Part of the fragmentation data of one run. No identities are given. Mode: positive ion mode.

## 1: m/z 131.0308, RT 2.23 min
107.0254 11
113.9616 7
120.0398 14
124.9532 8
131.0300 100

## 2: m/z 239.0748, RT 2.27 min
75.0407 10
131.0314 100
132.0363 4
172.0273 5
181.0766 4
195.1012 4
199.9633 5
204.9646 5
209.0874 6
220.9941 6
222.0855 6
233.0720 5
235.9398 4
236.1042 6

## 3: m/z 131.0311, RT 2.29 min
119.0263 7
122.0239 8
125.0009 6
131.0310 100

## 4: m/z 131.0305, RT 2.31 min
78.9977 5
96.9989 6
97.0246 6
99.0085 5
112.0748 7
113.0501 6
113.9662 9
117.9332 5
128.9508 6
131.0304 100

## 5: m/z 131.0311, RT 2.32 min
80.0204 9
89.9408 6
90.9038 8
90.9489 9
97.0076 7
98.0301 8
109.9967 13
112.9902 6
115.0342 4
116.9846 6
121.9671 8
131.0317 100

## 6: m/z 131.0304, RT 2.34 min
112.9488 9
113.9659 10
119.0360 17
126.0510 6
128.9529 8
131.0305 100

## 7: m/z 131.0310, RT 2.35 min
90.9481 5
97.0095 7
98.0157 8
99.0074 15
101.0123 7
104.9589 4
113.9636 12
116.9739 5
120.0469 12
126.0222 8
131.0321 100

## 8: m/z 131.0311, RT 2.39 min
97.0286 6
100.0294 12
119.0344 9
122.0184 7
131.0306 100

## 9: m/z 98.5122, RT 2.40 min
87.0049 32
93.0218 53
96.0095 100
97.0118 53

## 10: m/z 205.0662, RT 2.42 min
81.0332 12
99.0041 100
105.0323 22
141.9682 12
145.9668 13
151.0399 12
162.9994 11
163.9848 12
165.0713 18
175.0248 13
179.0052 13
187.1007 16
201.0565 15
205.0693 18

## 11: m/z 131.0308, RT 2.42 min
97.9940 8
119.9522 9
120.0223 11
120.0466 13
125.9597 8
129.0321 14
131.0307 100

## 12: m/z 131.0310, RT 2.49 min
77.9992 15
89.9396 10
97.0038 11
99.0017 9
110.0278 13
113.9648 8
119.0367 10
121.0242 12
122.0151 20
125.0136 9
131.0308 100

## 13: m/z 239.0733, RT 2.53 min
97.0245 8
131.0320 100
134.9961 6
149.0422 24
177.0291 10
179.1057 7
207.0357 6
214.9960 6
215.0549 4

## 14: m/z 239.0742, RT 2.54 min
131.0311 100
132.0350 19
133.9917 12
144.0607 12
159.0683 10
163.9910 13
170.0181 13
177.0142 11
180.0540 13
196.1392 14
205.0024 11
206.9358 13
215.1352 14
223.1310 13

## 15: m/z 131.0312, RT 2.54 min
83.0866 8
99.0093 11
113.9645 10
116.9337 10
119.0168 14
131.0318 100

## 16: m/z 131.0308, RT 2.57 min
82.0385 7
88.9706 5
97.0275 16
101.0170 8
102.0875 8
112.9922 10
119.0117 12
122.0191 11
131.0316 100

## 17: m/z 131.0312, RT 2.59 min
87.0433 10
91.0114 12
107.0373 13
112.0740 9
112.9632 10
112.9969 7
113.9851 11
120.0237 11
120.0451 8
122.0231 9
127.0154 14
131.0303 100

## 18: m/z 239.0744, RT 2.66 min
75.0425 8
119.0266 9
131.0290 100
132.0308 16
145.0148 4
176.0400 9
181.0339 10
188.9242 6
192.9646 8
217.0647 9
221.1979 5
226.0040 4

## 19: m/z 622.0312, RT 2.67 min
166.9496 14
219.9263 11
227.9613 12
239.0825 12
277.9519 14
287.1118 12
292.8971 13
326.8273 12
413.9736 24
415.9759 13
492.3678 16
524.8245 13
527.5955 13
622.0253 100

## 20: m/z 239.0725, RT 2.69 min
105.9604 6
131.0308 100
155.1357 8
156.0330 6
172.9489 7
181.0369 6
185.0258 7
186.9800 6
196.0294 11
197.9898 6
202.9606 6
212.9944 8
223.1012 6
224.9202 7

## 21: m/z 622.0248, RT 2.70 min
203.9640 9
212.9131 9
227.9261 11
318.9890 9
319.9540 9
380.2366 12
412.8481 9
455.9912 16
476.0148 8
493.9789 8
499.2895 9
540.0054 11
617.0734 13
622.0314 100

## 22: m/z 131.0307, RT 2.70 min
100.0117 9
109.9522 7
113.0347 8
113.9635 8
113.9960 8
120.0317 12
125.9588 6
131.0311 100

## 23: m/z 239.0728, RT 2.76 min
75.0443 6
97.0234 5
98.9790 5
105.0331 9
131.0313 100
133.0367 6
161.9805 5
162.0076 5
177.1178 6
192.0144 5
193.1514 6
210.1001 11
218.0552 6
233.1070 6

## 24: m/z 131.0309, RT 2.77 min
111.9691 9
113.9642 9
113.9835 6
118.0421 14
122.0256 8
128.0481 9
131.0296 100

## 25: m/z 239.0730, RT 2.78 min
105.0374 10
131.0306 100
133.0148 17
141.9902 9
149.0416 11
178.0719 9
183.0120 10
183.9587 8
191.0290 9
199.0950 9
208.9724 10
209.0168 9
213.9235 10
221.1455 8

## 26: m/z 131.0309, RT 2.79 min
90.9461 9
99.0450 16
112.9803 9
113.0573 7
113.9641 8
114.9695 8
119.0120 4
128.0258 12
131.0295 100

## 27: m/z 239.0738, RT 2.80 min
112.9945 5
113.0447 10
131.0300 100
132.0351 7
134.9602 6
151.0173 6
174.8756 5
180.0397 7
189.0896 8
195.0418 6
199.0020 6
201.9988 7
215.0316 5
222.0553 7

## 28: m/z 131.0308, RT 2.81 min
85.9432 10
86.0545 15
90.9476 14
90.9760 11
112.9540 7
120.0222 13
122.0175 12
128.0279 14
131.0329 100

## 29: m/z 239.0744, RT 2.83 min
109.1066 8
123.0824 10
131.0326 100
132.0369 15
159.9679 5
174.9841 6
177.0003 5
184.9678 6
189.0442 5
192.0572 6
197.9470 5
199.0011 10
206.0115 10
220.1346 6

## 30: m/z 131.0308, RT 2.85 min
78.9954 9
99.0038 6
100.0264 10
107.0162 12
119.0334 7
131.0314 100

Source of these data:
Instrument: maXis 4G
Study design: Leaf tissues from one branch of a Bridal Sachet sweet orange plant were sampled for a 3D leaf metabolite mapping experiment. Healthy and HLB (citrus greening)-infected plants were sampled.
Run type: blank
Study: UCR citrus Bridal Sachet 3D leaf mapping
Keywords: citrus, orange, HLB, greening, leaf
